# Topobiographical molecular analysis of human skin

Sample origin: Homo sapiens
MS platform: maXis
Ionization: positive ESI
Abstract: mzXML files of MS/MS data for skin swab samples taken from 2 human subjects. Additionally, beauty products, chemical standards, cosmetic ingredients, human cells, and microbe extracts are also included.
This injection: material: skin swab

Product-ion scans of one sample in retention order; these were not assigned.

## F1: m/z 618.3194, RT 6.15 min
  601.319   100
  201.109   51
  602.323   46
  111.042   25
  321.234   20
  255.153   18
  129.051   11
  137.095   11
  183.100   11
  601.414   10
  603.324   10
  337.106   9
  614.044   9
  205.085   8

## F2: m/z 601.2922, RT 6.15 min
  365.133   100
  201.110   32
  261.106   19
  366.135   17
  111.041   12
  598.827   10
  262.109   10
  443.229   9
  101.059   9
  233.062   9
  269.251   9
  129.054   8
  219.027   8
  183.099   8

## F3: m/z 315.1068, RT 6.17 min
  149.057   100
  105.033   42
  177.089   20
  150.064   13
  313.156   11
  283.150   10
  207.176   8
  137.095   7
  268.237   7
  278.234   7
  168.145   6
  263.265   6
  126.977   6
  123.113   6

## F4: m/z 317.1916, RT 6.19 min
  149.059   100
  177.089   37
  105.032   28
  150.062   28
  263.234   12
  178.092   11
  111.116   9
  163.074   9
  245.231   9
  288.177   9
  135.117   9
  137.095   8
  207.189   8
  181.154   8

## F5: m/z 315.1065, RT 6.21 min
  149.058   100
  105.032   46
  177.088   15
  313.164   14
  150.062   12
  149.018   11
  207.172   11
  141.017   7
  106.034   7
  167.033   7
  175.151   7
  215.017   6
  295.237   6
  245.224   6

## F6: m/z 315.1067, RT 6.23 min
  149.058   100
  177.089   26
  105.032   22
  150.061   12
  313.160   9
  178.090   5
  221.220   4
  149.023   3
  243.204   3
  298.134   3
  186.135   3
  150.093   2
  143.105   2
  151.069   2

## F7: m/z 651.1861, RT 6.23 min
  337.102   100
  338.104   29
  339.109   14
  365.132   11
  233.180   6
  261.112   6
  311.125   5
  147.117   5
  414.717   5
  414.199   5
  635.301   5
  647.921   5
  199.074   5
  223.118   5

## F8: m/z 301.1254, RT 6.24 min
  177.089   100
  178.092   22
  257.143   20
  105.031   18
  277.121   18
  245.074   17
  111.117   16
  176.163   15
  240.138   15
  268.169   15
  144.101   14
  265.230   14
  275.142   14
  285.282   14

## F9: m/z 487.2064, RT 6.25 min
  485.289   100
  329.213   87
  330.697   87
  147.114   84
  217.139   81
  227.067   81
  243.989   81
  471.331   81
  177.088   77
  283.160   77
  135.084   74
  179.002   74
  219.212   71
  345.225   71

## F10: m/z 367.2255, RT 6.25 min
  365.134   100
  243.099   6
  257.139   2

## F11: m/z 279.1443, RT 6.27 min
  149.021   100
  121.028   11
  150.025   10
  167.035   6
  205.085   6
  127.073   3
  181.127   3
  215.913   3
  222.071   3
  149.068   3
  189.084   3
  213.922   2
  256.962   2
  253.069   2

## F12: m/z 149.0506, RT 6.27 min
  121.027   100
  105.033   57
  122.032   17
  106.034   15

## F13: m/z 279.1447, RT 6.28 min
  149.022   100
  121.027   12
  150.024   11
  205.084   2

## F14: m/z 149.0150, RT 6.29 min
  121.027   100
  105.032   78
  122.030   35
  130.010   22

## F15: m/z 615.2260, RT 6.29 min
  337.102   100
  338.106   29
  339.111   11
  595.390   9
  596.396   7
  596.455   7
  389.276   6
  407.283   6
  578.378   5
  142.082   5
  144.072   5
  177.114   5
  191.188   5
  224.993   5

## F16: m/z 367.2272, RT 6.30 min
  365.134   100
  195.122   2

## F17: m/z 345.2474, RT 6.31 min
  163.073   100
  105.032   37
  164.077   29
  129.054   21
  255.197   15
  256.194   10
  101.058   9
  106.039   5
  309.087   5
  127.145   5
  264.273   5
  273.205   5
  183.096   4
  194.947   4

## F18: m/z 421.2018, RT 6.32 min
  341.264   100
  342.269   24
  419.281   9
  240.977   7
  343.263   6
  149.127   5
  263.236   5
  195.125   5
  105.031   5
  163.110   5
  343.310   5
  97.102   4
  227.214   4
  401.205   4

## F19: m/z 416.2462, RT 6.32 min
  319.282   100
  151.096   21
  320.288   20
  321.285   15
  131.048   6
  138.879   6
  316.019   6
  163.079   6
  177.112   6
  257.253   6
  111.042   6
  169.193   6
  379.287   6
  132.981   5

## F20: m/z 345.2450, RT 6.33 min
  163.074   100
  105.032   55
  164.076   19
  121.063   8
  106.033   7
  327.072   6
  255.198   5
  101.055   5
  208.137   5
  256.204   5
  309.178   5
  91.051   4
  109.098   4
  111.041   4

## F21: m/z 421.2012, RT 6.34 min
  341.266   100
  402.225   10
  342.264   9
  401.220   9
  406.318   9
  199.127   8
  285.171   8
  200.167   8
  236.923   8
  152.099   8
  255.196   8
  365.132   8
  232.052   7
  419.191   7

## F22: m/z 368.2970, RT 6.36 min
  366.136   100
  106.084   71
  307.267   21
  345.207   14
  107.086   8
  133.095   8
  350.300   8
  365.132   7
  328.196   7
  196.070   6
  303.783   6
  108.093   5
  278.184   5
  306.771   5

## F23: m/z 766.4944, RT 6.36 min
  685.370   100
  443.214   97
  707.278   97
  749.506   86
  113.056   83
  242.074   80
  313.046   80
  528.278   77
  117.087   71
  155.066   69
  193.155   69
  123.077   66
  152.119   66
  407.240   66

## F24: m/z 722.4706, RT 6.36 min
  379.145   100
  365.135   94
  201.111   78
  401.223   66
  380.149   52
  377.193   46
  177.090   45
  105.034   42
  706.470   41
  705.484   38
  247.200   36
  248.206   33
  381.250   33
  119.048   32

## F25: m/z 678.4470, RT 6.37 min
  365.133   100
  337.102   57
  366.133   29
  338.106   9
  661.446   5
  367.144   5
  177.106   5
  221.133   4
  247.205   4
  379.154   4
  313.162   4
  315.863   4
  320.170   4
  119.050   3

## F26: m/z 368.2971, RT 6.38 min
  366.137   100
  106.084   71
  345.210   21
  327.198   14
  307.260   12
  244.098   10
  350.308   9
  213.061   6
  231.054   6
  365.133   6
  286.154   6
  227.154   6
  353.265   6
  356.238   6

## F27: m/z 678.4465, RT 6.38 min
  365.135   100
  337.102   73
  366.136   25
  661.447   14
  338.105   13
  367.140   8
  107.048   7
  662.458   6
  333.218   5
  221.130   4
  349.189   4
  368.144   4
  597.322   4
  177.109   4

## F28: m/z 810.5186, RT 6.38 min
  793.525   100
  247.204   88
  794.534   64
  487.223   44
  107.091   42
  135.079   42
  175.100   42
  270.178   39
  309.192   39
  163.023   38
  133.082   36
  167.113   36
  419.240   36
  516.979   36

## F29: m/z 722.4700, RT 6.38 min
  365.134   100
  177.090   77
  379.150   68
  577.294   65
  111.041   60
  401.213   51
  377.194   46
  201.111   40
  380.149   38
  705.475   37
  105.033   33
  247.202   32
  309.199   28
  202.109   28

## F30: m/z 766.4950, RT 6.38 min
  749.507   100
  247.201   91
  121.062   74
  163.110   64
  750.495   62
  133.083   59
  485.283   52
  175.038   50
  685.378   50
  749.639   50
  131.070   47
  327.200   47
  338.118   47
  147.117   45
